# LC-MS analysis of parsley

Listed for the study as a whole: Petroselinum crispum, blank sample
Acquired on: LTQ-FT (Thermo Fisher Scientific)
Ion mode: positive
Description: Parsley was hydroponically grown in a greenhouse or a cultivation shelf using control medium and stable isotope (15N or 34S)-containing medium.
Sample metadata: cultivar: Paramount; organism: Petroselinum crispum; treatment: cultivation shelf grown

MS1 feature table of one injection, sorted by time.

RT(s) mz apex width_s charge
300 562.9528 5.3e4 6 -
300 517.7170 5.1e4 6 -
300 964.8265 4.8e4 6 -
300 962.2448 4.6e4 6 -
300 691.0966 4.6e4 8 -
300 561.1956 4.2e4 6 -
300 614.7410 4.1e4 6 -
300 843.0970 3.8e4 6 -
561 691.1076 5.4e4 17 -
561 502.6281 3.8e4 8 -
563 552.8853 6.6e4 7 -
568 257.9769 6.1e4 17 -
568 789.7900 5.3e4 9 -
570 552.8563 8.7e4 15 -
572 243.9968 3.9e4 13 -
576 614.3140 1.2e5 14 -
576 266.0160 1.0e5 27 -
576 425.9515 6.5e4 22 -
578 267.0127 1.0e5 17 -
578 537.9349 6.1e4 16 -
578 243.9969 3.9e4 15 -
579 502.6024 1.3e5 9 -
579 394.9054 1.0e5 7 -
579 460.7205 7.6e4 9 -
579 425.2829 7.6e4 12 -
579 368.5787 7.3e4 16 -
579 243.0002 4.8e4 21 -
579 208.0385 4.1e4 20 -
579 522.2232 3.7e4 20 -
581 197.0407 8.7e4 29 -
581 559.8881 4.0e4 18 -
581 560.1781 3.9e4 23 -
583 614.2758 1.1e5 7 -
583 1382.1162 1.1e5 16 -
583 425.9525 1.0e5 25 1
583 424.9552 9.1e4 36 -
583 502.5940 9.0e4 10 -
583 539.9316 5.2e4 27 -
583 371.9572 4.4e4 42 -
583 460.7139 4.0e4 7 -
584 502.6171 1.2e5 20 -
584 789.8182 1.1e5 18 -
584 1105.7216 1.0e5 14 -
584 192.0610 9.2e4 40 -
584 394.9145 8.9e4 31 -
584 921.4426 7.9e4 14 -
584 234.9605 4.0e4 25 -
586 218.9836 5.9e4 29 -
586 581.9070 5.2e4 27 -
586 553.9126 5.2e4 20 -
586 538.9347 4.3e4 23 -
588 517.5939 4.6e4 40 -
590 394.9242 1.0e5 20 -
590 425.3037 9.5e4 20 -
590 697.8829 6.1e4 12 -
590 639.8835 6.0e4 11 -
590 395.9590 5.1e4 20 -
591 1105.7469 1.3e5 22 -
591 425.2985 8.6e4 12 -
591 638.8838 6.9e4 30 -
591 448.5400 5.6e4 34 -
591 641.8814 5.1e4 24 -
591 597.8854 4.3e4 14 -
591 151.0353 4.1e4 20 -
591 540.8807 3.8e4 5 -
593 1125.8714 1.3e5 22 -
593 266.0164 1.3e5 25 1
593 613.6916 1.2e5 34 -
593 241.9985 1.0e5 44 -
593 368.5995 9.9e4 16 -
593 559.4517 8.4e4 36 -
593 479.8517 8.4e4 38 -
593 966.1201 8.2e4 36 -
593 615.7914 7.3e4 38 -
593 960.9599 7.1e4 23 -
593 243.9971 6.0e4 19 -
593 441.9300 5.7e4 20 -
593 440.9327 5.2e4 14 -
593 654.8611 4.9e4 25 -
593 450.2233 4.6e4 40 -
593 451.0696 4.6e4 41 -
593 502.6418 4.5e4 22 -
593 218.9826 4.4e4 13 -
593 449.3799 4.4e4 18 -
593 670.8391 4.0e4 20 -
593 327.6517 3.7e4 32 -
595 1353.9948 8.7e4 29 -
595 197.0401 6.8e4 27 -
595 151.0347 6.7e4 34 -
595 480.1717 6.5e4 34 -
595 537.9352 6.4e4 16 -
595 480.8133 6.3e4 36 -
595 516.7268 5.3e4 36 -
595 963.5336 5.2e4 32 -
595 449.9419 4.7e4 38 -
595 614.2653 3.8e4 18 -
595 410.9507 3.8e4 25 -
595 554.9122 3.8e4 16 -
597 846.0700 1.2e5 32 -
597 563.8338 1.2e5 38 -
597 519.5866 1.2e5 32 2
597 483.7211 1.0e5 36 -
597 480.4923 9.9e4 34 -
597 1343.8828 9.5e4 31 -
597 841.1263 9.4e4 27 -
597 520.7142 9.2e4 36 -
597 751.7710 9.0e4 34 -
597 460.7462 8.8e4 20 -
597 1348.9178 8.5e4 25 -
597 560.7592 8.1e4 34 -
597 1129.4044 7.8e4 29 -
597 516.2330 7.7e4 36 -
597 564.7185 7.5e4 34 -
597 561.6342 7.1e4 36 -
597 448.2606 7.0e4 31 -
597 840.1451 6.9e4 32 -
597 213.0183 6.8e4 27 -
597 747.8660 5.7e4 29 -
597 527.0729 5.5e4 20 -
597 522.2270 5.1e4 13 -
597 670.7128 4.9e4 34 -
597 559.8857 4.8e4 13 -
597 400.9387 4.7e4 27 -
597 750.9865 4.7e4 38 -
597 327.6361 4.5e4 20 -
597 656.8585 4.1e4 25 -
597 163.8179 4.1e4 11 -
597 749.4232 4.0e4 44 -
597 837.2120 4.0e4 25 -
599 518.8376 1.4e5 34 -
599 192.0618 1.3e5 38 -
599 439.9320 1.3e5 22 -
599 845.0769 1.2e5 32 -
599 610.5684 1.1e5 38 -
599 691.0726 1.1e5 10 -
599 839.1658 1.0e5 40 -
599 482.1014 1.0e5 34 -
599 518.0908 9.6e4 36 -
599 483.0719 9.5e4 36 -
599 460.7362 9.4e4 25 -
599 450.5051 9.1e4 32 -
599 368.5918 8.8e4 25 -
599 481.7787 8.3e4 34 -
599 674.4836 8.3e4 34 -
599 671.9648 8.0e4 32 -
599 425.2946 7.7e4 16 -
599 520.3379 7.7e4 31 -
599 208.0385 7.2e4 11 -
599 213.0174 7.0e4 15 -
599 562.5121 6.1e4 38 -
599 517.3458 5.7e4 29 -
599 1118.8713 5.7e4 29 -
599 745.5418 5.1e4 38 -
599 957.1274 5.1e4 36 -
599 259.9746 4.8e4 13 -
599 564.2766 4.8e4 22 -
599 844.0866 4.7e4 32 -
599 499.8825 4.3e4 10 -
599 127.3367 3.8e4 17 -
599 849.0642 3.8e4 20 -
600 394.9191 8.7e4 25 -
600 296.9707 8.6e4 12 -
600 425.2881 8.4e4 10 -
600 483.9045 7.9e4 13 -
600 394.9732 7.1e4 31 -
600 450.7871 4.9e4 41 -
600 281.9938 4.4e4 40 -
600 519.9621 4.0e4 13 -
600 613.8623 3.9e4 11 -
602 467.9275 7.2e4 27 -
645 610.7192 1.4e5 11 1
645 694.6807 1.4e5 11 1
645 778.6419 9.9e4 11 1
645 762.6683 9.6e4 11 1
645 442.7961 9.3e4 11 -
645 948.5637 5.8e4 7 -
645 946.5654 5.6e4 11 -
645 546.7278 5.0e4 9 -
645 932.5895 5.0e4 9 -
645 1014.5545 4.8e4 9 -
645 358.8347 4.5e4 12 -
645 342.8609 4.5e4 14 -
645 274.8733 4.4e4 14 -
645 798.6127 4.4e4 9 -
645 703.6664 4.3e4 7 1
645 528.7559 4.3e4 11 -
645 1030.5278 4.2e4 9 1
645 661.6854 3.7e4 7 1
647 678.7070 1.2e5 9 -
647 292.8454 1.1e5 12 -
647 862.6046 1.1e5 9 1
647 964.5386 1.1e5 9 -
647 962.5401 1.0e5 9 -
647 376.8069 1.0e5 12 -
647 594.7451 1.0e5 11 -
647 526.7577 1.0e5 11 -
647 510.7840 9.2e4 10 -
647 846.6305 8.8e4 9 1
647 930.5925 8.0e4 9 -
647 680.7050 6.7e4 11 -
647 1046.5010 6.7e4 9 -
647 1048.4997 6.5e4 9 -
647 1032.5269 6.1e4 7 -
647 426.8224 5.7e4 12 -
647 669.6736 5.0e4 9 -
647 882.5735 4.9e4 9 -
647 668.6741 4.9e4 9 -
647 630.6894 4.7e4 9 -
647 596.7432 4.5e4 10 -
647 714.6506 4.4e4 9 -
647 1116.4866 4.3e4 7 -
647 1016.5518 4.3e4 9 -
647 966.5365 3.9e4 7 -
647 837.5958 3.8e4 9 -
649 552.8904 8.8e4 10 -
649 502.6264 6.4e4 10 -
649 394.9240 4.4e4 8 -
650 884.5335 1.2e5 8 -
650 886.5321 8.0e4 8 -
650 968.4964 7.3e4 8 -
650 970.4939 6.3e4 8 -
650 768.6248 5.2e4 9 -
650 870.5568 5.2e4 6 -
650 1052.4582 4.9e4 6 -
650 1054.4566 4.2e4 9 -
650 786.5957 3.9e4 9 -
650 938.5461 3.8e4 6 -
652 614.3227 1.1e5 16 -
652 691.1100 9.5e4 14 -
652 532.7141 7.1e4 18 -
652 700.6370 6.6e4 9 -
652 684.6631 6.3e4 7 -
652 600.7015 6.1e4 9 -
652 516.7401 5.7e4 20 -
652 784.5980 5.1e4 7 -
652 678.6073 4.9e4 14 -
652 702.6341 4.2e4 14 -
652 960.4753 3.7e4 15 -
653 806.5292 1.3e5 17 1
653 466.7247 1.2e5 18 -
653 890.4910 1.1e5 17 1
653 382.7633 1.0e5 15 -
653 974.4519 6.6e4 10 -
653 858.5432 6.0e4 15 -
653 790.5552 5.4e4 15 -
653 432.7786 5.4e4 18 -
653 635.6273 4.8e4 6 -
653 636.6266 4.8e4 9 1
653 364.7911 4.6e4 18 -
653 876.5148 4.5e4 14 -
653 894.4847 3.9e4 15 -
654 614.3342 1.1e5 12 -
654 616.6756 7.9e4 12 -
654 690.6200 7.1e4 15 -
654 706.5932 6.3e4 14 1
654 976.4502 5.7e4 17 -
654 552.9163 5.6e4 7 -
654 448.7525 5.5e4 18 -
654 614.3547 5.3e4 12 -
654 792.5519 4.8e4 15 -
654 594.6457 4.7e4 9 1
654 810.5241 4.6e4 15 -
654 874.5154 4.4e4 9 -
654 726.5622 4.2e4 14 -
654 593.6467 4.2e4 12 -
656 434.7250 6.2e4 7 -
656 642.6014 4.8e4 12 -
656 982.4049 4.5e4 12 -
656 692.6169 4.1e4 14 -
656 348.8174 4.0e4 17 -
657 640.6039 1.4e5 14 -
657 614.3426 1.0e5 19 -
657 552.9091 9.5e4 11 -
657 691.1337 8.3e4 15 -
657 386.7215 8.2e4 9 -
657 538.6703 7.8e4 12 -
657 730.5212 6.9e4 9 -
657 516.6884 6.6e4 11 -
657 502.6451 6.1e4 14 -
657 896.4463 6.0e4 12 1
657 596.6247 5.6e4 9 -
657 522.6965 5.3e4 14 -
657 866.4970 5.1e4 11 -
657 789.8660 4.8e4 11 -
657 696.5761 4.8e4 9 -
657 980.4081 4.3e4 11 -
657 864.4998 4.1e4 11 -
657 726.5456 3.8e4 9 -
659 606.6063 1.2e5 8 -
659 472.6813 9.6e4 11 -
659 812.4853 9.4e4 11 -
659 298.8018 9.3e4 15 -
659 814.4830 9.1e4 12 -
659 622.6317 8.7e4 14 1
659 728.5232 8.5e4 9 -
659 690.5681 7.8e4 9 -
659 608.6041 7.6e4 8 -
659 898.4446 7.6e4 12 -
659 606.6579 6.6e4 14 -
659 644.5625 6.3e4 9 -
659 798.5103 5.4e4 8 -
659 734.4801 5.3e4 8 -
659 692.5657 5.0e4 11 -
659 712.5501 4.9e4 9 -
659 597.6236 4.9e4 11 1
659 780.5370 4.8e4 11 -
659 348.7655 4.7e4 8 -
659 646.5602 4.6e4 9 -
659 904.4021 4.5e4 8 -
659 796.5121 4.5e4 9 -
659 736.4781 4.5e4 6 -
659 714.5477 4.4e4 9 -
659 612.6142 4.4e4 8 -
659 600.6024 4.3e4 6 -
659 454.7091 4.1e4 11 -
659 818.4418 4.0e4 9 -
659 820.4399 3.9e4 6 -
659 214.8405 3.8e4 12 -
659 628.5877 3.8e4 9 -
661 212.8414 9.2e4 15 -
661 394.9317 4.0e4 15 -
662 552.9000 9.9e4 21 -
662 774.5813 6.3e4 14 -
662 776.5790 4.8e4 15 -
662 708.5917 4.8e4 12 -
664 718.6091 1.4e5 9 -
664 800.5732 1.2e5 9 1
664 292.8452 1.0e5 6 -
664 884.5341 9.5e4 9 -
664 600.7021 6.9e4 8 -
664 700.6370 6.4e4 8 -
664 868.5605 5.9e4 11 -
664 784.5990 5.7e4 8 -
664 686.6610 4.9e4 6 -
664 888.5301 4.2e4 6 -
664 860.5410 3.8e4 15 -
665 886.5325 9.9e4 9 -
665 970.4953 8.3e4 8 -
665 870.5592 4.8e4 6 -
665 852.5868 4.5e4 9 -
665 786.5977 4.3e4 11 -
665 770.6227 4.1e4 12 -
667 358.8346 6.7e4 6 -
667 494.9471 4.3e4 8 -
668 426.8223 7.7e4 8 -
668 710.7510 6.7e4 10 -
668 662.7323 5.2e4 10 -
668 764.8930 4.3e4 6 -
668 680.9304 3.7e4 8 -
670 552.8758 1.4e5 6 -
670 691.0905 1.3e5 15 -
670 794.7123 9.0e4 11 -
670 612.7173 8.5e4 11 -
670 946.5653 7.2e4 11 -
670 528.7559 6.6e4 11 -
670 504.8717 6.2e4 11 -
670 736.6605 6.0e4 8 -
670 420.9102 5.5e4 11 -
670 962.6350 5.4e4 6 -
670 703.6661 5.2e4 10 -
670 368.5878 5.1e4 8 -
670 830.6548 4.7e4 10 -
670 336.9490 4.4e4 11 -
670 661.6858 4.3e4 10 1
670 836.5963 4.1e4 7 -
670 1050.4999 3.9e4 10 -
670 746.6951 3.7e4 10 -
671 510.7838 1.3e5 15 -
671 678.7069 1.2e5 11 -
671 762.6684 1.2e5 15 -
671 846.6296 1.2e5 13 -
671 862.6045 1.1e5 11 1
671 1046.5003 1.1e5 10 -
671 680.7047 9.9e4 13 -
671 930.5922 9.4e4 11 1
671 696.6784 9.3e4 11 -
671 780.6396 9.0e4 11 -
671 502.6119 8.7e4 24 -
671 798.6128 8.6e4 13 -
671 1014.5539 8.2e4 11 1
671 668.6737 7.9e4 8 -
671 630.6892 7.9e4 12 -
671 878.6732 7.6e4 10 -
671 542.8275 7.6e4 11 -
671 1032.5257 7.2e4 8 -
671 752.6359 6.8e4 8 -
671 670.6714 6.6e4 8 -
671 546.7275 6.6e4 16 -
671 948.5625 6.6e4 11 -
671 1132.4617 6.1e4 8 -
671 837.5959 5.6e4 7 1
671 914.6180 4.9e4 10 -
671 796.7111 4.6e4 10 -
671 1130.4636 4.5e4 10 -
671 1100.5145 4.4e4 10 -
671 626.7892 4.1e4 11 -
671 1048.5954 4.1e4 7 -
671 730.7205 4.0e4 7 -
671 880.6717 3.7e4 6 -
671 745.6480 3.7e4 10 -
